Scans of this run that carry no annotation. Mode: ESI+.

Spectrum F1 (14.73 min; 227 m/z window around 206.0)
   Product m/z             RA
-----------------------------
       186.222             23
       163.039              8
       149.024             13
       128.062              7
       117.070             10
       115.054             10
       109.101             12
       107.087              9
       107.051             18
       105.071             14
       100.116            100
        98.988             11
        97.068              7
        95.090             15
        95.054             18
        93.074              8
        91.060             30
        83.093             15
        81.077             15
        79.059             14
        78.999             11
        69.070             11
        67.054             14
        65.039             14
        57.070             17
        55.055             31
        53.039              9
        51.023              8

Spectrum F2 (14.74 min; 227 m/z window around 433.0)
   Product m/z             RA
-----------------------------
       343.307             11
       227.176             12
       210.149             25
       182.154             16
       171.120              6
       133.086              9
       111.044             13
       109.101              9
       105.071             15
       100.116             82
       100.079             10
        98.988             29
        95.090             18
        95.054              6
        93.074              9
        91.060             31
        89.066             10
        83.093             33
        83.057             11
        82.073             11
        81.077             21
        79.059             13
        73.047             10
        71.086              7
        69.070             13
        67.054             20
        57.070             15
        55.055            100

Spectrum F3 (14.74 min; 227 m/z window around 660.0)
   Product m/z             RA
-----------------------------
       550.492              8
       549.488             19
       270.316              5
       226.192              6
       211.153              4
       210.149             33
       209.165             20
       183.158              6
       182.154             47
       149.060              4
       140.071              6
       139.087              7
       128.071             11
       111.044             13
       109.101              4
       101.118              7
       100.116            100
       100.079              6
        95.090              8
        91.060              7
        89.066              6
        83.093             19
        81.077              9
        71.086              6
        69.070              8
        67.054              7
        57.070             13
        55.055             18

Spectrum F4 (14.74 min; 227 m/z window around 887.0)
   Product m/z             RA
-----------------------------
       856.592              7
       855.589             24
       854.585             47
       811.563             16
       810.559             32
       734.472              7
       270.316             19
       167.980             14
       164.921             23
       133.086             15
       131.071              7
       128.954             26
       117.091              6
       113.060             15
       109.101              9
       105.071             14
        95.090             13
        93.074              6
        92.063              7
        91.060             87
        89.066             80
        87.050            100
        86.103             10
        83.093              6
        81.077             10
        73.065              8
        73.029              8
        71.086             27

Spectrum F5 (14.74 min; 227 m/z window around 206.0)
   Product m/z             RA
-----------------------------
       186.222             26
       163.039              7
       149.024             14
       128.062              7
       121.101              7
       119.086              7
       117.070             12
       115.054             11
       109.101             10
       107.051             18
       105.071             12
       100.116            100
        98.988             11
        95.090             14
        95.054             17
        93.074              8
        91.060             27
        83.093             15
        81.077             15
        79.059             14
        78.999             12
        69.070             10
        67.054             14
        65.039             12
        57.070             12
        55.055             27
        53.039             10
        51.023              9

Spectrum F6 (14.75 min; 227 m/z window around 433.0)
   Product m/z             RA
-----------------------------
       343.307              9
       227.176             10
       210.149             20
       182.154             16
       171.120              6
       133.086              7
       117.070              6
       111.044             14
       109.101             10
       105.071             14
       100.116             73
       100.079              9
        98.988             25
        95.090             14
        93.074              9
        91.060             26
        89.066              9
        83.093             32
        83.057             11
        82.073             10
        81.077             20
        79.059             13
        73.047              6
        71.086              7
        69.070             11
        67.054             19
        57.070             15
        55.055            100

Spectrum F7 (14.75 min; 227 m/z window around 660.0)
   Product m/z             RA
-----------------------------
       550.492              9
       549.488             23
       270.316              5
       226.192              5
       210.149             32
       209.165             21
       183.158              5
       182.154             49
       140.071              6
       139.087              7
       128.071             12
       123.024              6
       111.044             12
       101.118              7
       100.116            100
       100.079              6
        95.090              9
        93.074              4
        91.060              7
        89.066              7
        83.093             19
        83.057              6
        81.077              9
        71.086              7
        69.070              8
        67.054              8
        57.070             14
        55.055             19

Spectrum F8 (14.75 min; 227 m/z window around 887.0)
   Product m/z             RA
-----------------------------
       856.593              8
       855.589             29
       854.585             59
       812.567              7
       811.563             26
       810.559             57
       734.473              7
       385.179             11
       270.316             25
       249.158              7
       167.980             12
       164.921             22
       133.086             13
       128.954             22
       113.060             12
       109.101              8
       105.071             14
        95.090             12
        92.063              7
        91.060             89
        89.066             77
        87.050            100
        86.103              9
        83.093              6
        81.077             10
        73.065              8
        73.029              8
        71.086             28

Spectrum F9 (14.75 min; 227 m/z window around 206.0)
   Product m/z             RA
-----------------------------
       186.222             24
       149.024             11
       128.062              7
       117.070             11
       115.054             10
       109.101             11
       107.087              7
       107.051             19
       105.071             15
       100.116            100
        98.988             11
        95.090             12
        95.054             18
        93.074              9
        91.060             28
        83.093             16
        81.077             16
        79.059             14
        78.999             10
        77.041              8
        69.070             11
        67.054             15
        65.039             12
        59.049              7
        57.070             14
        55.055             30
        53.039              8
        51.023              8

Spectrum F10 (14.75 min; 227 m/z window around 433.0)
   Product m/z             RA
-----------------------------
       343.307             10
       227.176              9
       210.149             21
       182.154             15
       171.120              7
       133.086              7
       123.117              8
       117.070              7
       111.044             12
       109.101             11
       105.071             14
       100.116             75
       100.079              9
        98.988             28
        95.090             18
        93.074              8
        91.060             25
        89.066             10
        83.093             30
        83.057             10
        82.073             12
        81.077             21
        79.059             14
        73.047              7
        69.070             13
        67.054             20
        57.070             16
        55.055            100

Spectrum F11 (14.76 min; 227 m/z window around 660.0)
   Product m/z             RA
-----------------------------
       655.317             14
       629.144              8
       599.254              6
       550.492              9
       549.488             25
       210.149             34
       209.165             20
       182.154             47
       181.026              7
       175.016              6
       139.087              7
       128.071             12
       123.024              9
       111.044             12
       101.118              6
       100.116            100
       100.079              6
        95.090              8
        91.060              8
        89.066              6
        83.093             18
        83.057             10
        81.077              9
        71.086              7
        69.070              8
        67.054              7
        57.070             14
        55.055             18

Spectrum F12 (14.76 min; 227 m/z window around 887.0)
   Product m/z             RA
-----------------------------
       856.592              8
       855.589             27
       854.585             53
       812.566              9
       811.563             29
       810.559             65
       385.179             17
       270.316             29
       249.158              8
       167.980             10
       164.921             22
       155.071              7
       133.086             14
       128.954             19
       113.060             13
       109.101              8
       105.071             13
        95.090             13
        92.063              7
        91.060             88
        89.066             71
        87.050            100
        86.103             10
        83.093              7
        81.077             10
        73.065              7
        73.029              7
        71.086             29

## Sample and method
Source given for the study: Air samples (PM2.5)
MS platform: Q Exactive HF-X
Preparation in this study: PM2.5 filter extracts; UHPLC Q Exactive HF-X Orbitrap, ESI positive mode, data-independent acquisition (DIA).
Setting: ambient air, Maldives
Method: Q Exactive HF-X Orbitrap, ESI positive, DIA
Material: PM2.5 air sample
Project: MCOH LC-Orbitrap HRMS ESI+ POC Dataset
Tags: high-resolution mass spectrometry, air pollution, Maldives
